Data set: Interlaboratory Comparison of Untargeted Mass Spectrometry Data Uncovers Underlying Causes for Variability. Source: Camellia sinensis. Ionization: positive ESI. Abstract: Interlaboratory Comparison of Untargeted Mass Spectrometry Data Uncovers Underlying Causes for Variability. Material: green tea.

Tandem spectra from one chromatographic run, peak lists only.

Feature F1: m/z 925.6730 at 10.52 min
839.5958 100
839.6452 97

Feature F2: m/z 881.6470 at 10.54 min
881.6161 100
881.7043 3
881.5311 1
880.6210 1

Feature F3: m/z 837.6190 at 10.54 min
837.5908 100
837.6810 3
837.5027 1

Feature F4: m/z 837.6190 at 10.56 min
613.4785 100

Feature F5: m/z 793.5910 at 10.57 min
793.5641 100
793.6515 3
793.4808 1

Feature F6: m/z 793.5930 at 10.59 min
793.5638 100
793.6500 3
793.4802 1

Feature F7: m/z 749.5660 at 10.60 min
749.5383 100
749.6215 3
749.4570 1

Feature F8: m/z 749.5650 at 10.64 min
669.4551 100

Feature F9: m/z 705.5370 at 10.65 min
705.5115 100
705.5909 4
705.4364 1
705.1306 1

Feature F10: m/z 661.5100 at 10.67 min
607.3914 100
551.3273 62
608.3922 37
495.2640 22

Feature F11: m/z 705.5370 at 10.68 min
663.4512 100
607.3895 75
664.4579 42
551.3268 36
608.3969 34

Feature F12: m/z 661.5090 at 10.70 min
607.3903 100
551.3282 53
608.3933 37
552.3311 22
495.2650 15

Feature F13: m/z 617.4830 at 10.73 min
617.4598 100
617.1381 11
616.1401 2
617.5292 2
617.5557 2
617.3970 2
616.4523 1
616.5386 1
617.3539 1
617.3188 1
616.5743 1

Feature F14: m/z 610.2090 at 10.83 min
355.0707 100
356.0707 37
221.0852 23
357.0685 22
281.0511 18
415.0380 7
222.0856 6
282.0525 5
358.0692 5
489.0546 4
266.9986 4
400.9842 4
147.0665 4
371.1029 3
416.0376 3

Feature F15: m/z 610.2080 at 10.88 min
355.0700 100
356.0707 36
221.0844 25
357.0685 21
281.0516 18
415.0370 7
282.0511 6
358.0675 5
222.0848 5
400.9848 5
371.1006 4
266.9999 4
489.0551 4
223.0812 3
147.0665 3

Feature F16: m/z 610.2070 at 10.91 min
355.0703 100
356.0706 36
221.0848 23
357.0690 21
281.0517 17
415.0373 8
222.0860 5
282.0515 4
358.0692 4
371.1021 4
147.0664 4
400.9853 4
489.0574 4
266.9992 3

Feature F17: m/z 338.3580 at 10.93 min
256.2636 100
257.2667 20

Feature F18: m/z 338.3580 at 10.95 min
256.2634 100
257.2667 19

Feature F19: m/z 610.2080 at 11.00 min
355.0705 100
356.0706 36
221.0848 24
357.0686 23
281.0517 19
415.0369 7
222.0857 5
282.0525 5
358.0685 5
371.1017 4
400.9848 4
489.0546 4
266.9990 4
416.0376 3

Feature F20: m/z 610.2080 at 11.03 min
355.0709 100
356.0714 38
221.0848 24
357.0691 21
281.0522 18
415.0362 7
222.0858 5
489.0570 5
282.0522 5
267.0002 4
358.0690 4
371.1010 4
400.9856 4
147.0668 3
577.1254 3

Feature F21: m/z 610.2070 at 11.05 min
355.0703 100
356.0708 36
221.0845 23
357.0685 22
281.0508 19
415.0378 7
282.0512 6
222.0862 5
358.0675 5
266.9999 4
489.0553 4
400.9847 4
147.0667 4
371.1010 3
416.0352 3
223.0817 3

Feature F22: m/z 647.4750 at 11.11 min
647.4507 100
647.1668 7
647.5250 4
646.4927 3
647.3167 1
647.5767 1

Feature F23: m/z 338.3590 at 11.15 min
321.3155 100
303.3051 81
97.1017 48
83.0859 39
135.1176 33
111.1174 32
95.0860 27
149.1330 27
322.3183 25
114.0919 24
109.1017 24
304.3081 22
121.1018 21
128.1083 20
81.0702 20
163.1489 19
123.1175 17
69.0700 16
100.0761 15
125.1329 14
142.1231 14
111.0810 13

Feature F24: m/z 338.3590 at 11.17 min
321.3156 100
303.3049 81
97.1016 46
83.0858 39
111.1175 35
135.1177 34
149.1329 30
95.0861 26
322.3187 25
114.0920 24
128.1075 23
109.1018 23
121.1021 22
304.3077 20
81.0703 20
123.1175 20
163.1489 19
69.0701 17
125.0968 17
100.0763 16
142.1234 15
111.0814 14

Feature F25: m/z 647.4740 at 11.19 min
647.4496 100
647.5275 4
646.4964 1
647.3633 1

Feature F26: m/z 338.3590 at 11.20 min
321.3158 100
303.3053 81
97.1017 50
83.0856 41
111.1173 33
135.1178 30
256.2635 30
149.1325 27
322.3192 26
95.0861 25
109.1017 24
114.0923 24
128.1082 21
304.3085 21
163.1487 20
81.0702 20
121.1021 19
69.0702 18
123.1177 18
142.1240 17
100.0765 17
125.1334 15

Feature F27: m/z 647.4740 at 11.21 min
647.4497 100
647.5247 4
646.4930 1
647.3851 1

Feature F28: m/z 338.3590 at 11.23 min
321.3156 100
303.3049 91
256.2637 62
97.1021 45
111.1169 39
83.0859 37
135.1175 37
95.0858 29
149.1326 29
109.1014 28
114.0919 26
322.3173 26
304.3076 26
163.1488 21
121.1015 20
81.0707 19
281.0508 19
123.1179 17
142.1218 17
100.0761 17
128.1074 17
69.0706 16

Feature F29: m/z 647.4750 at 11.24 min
647.4496 100
647.5241 4
646.4946 4
646.5411 1
647.1655 1
647.3150 1
647.5788 1

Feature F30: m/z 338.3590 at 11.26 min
321.3146 100
256.2644 83
303.3045 71
97.1016 47
83.0859 38
135.1174 32
111.1177 27
322.3203 26
109.1028 25
281.0511 25
149.1331 22
95.0859 22
304.3081 21
163.1484 20
114.0919 20
69.0699 19
81.0698 18
128.1082 16
123.1171 15
177.1641 14
121.1024 14
125.0955 14
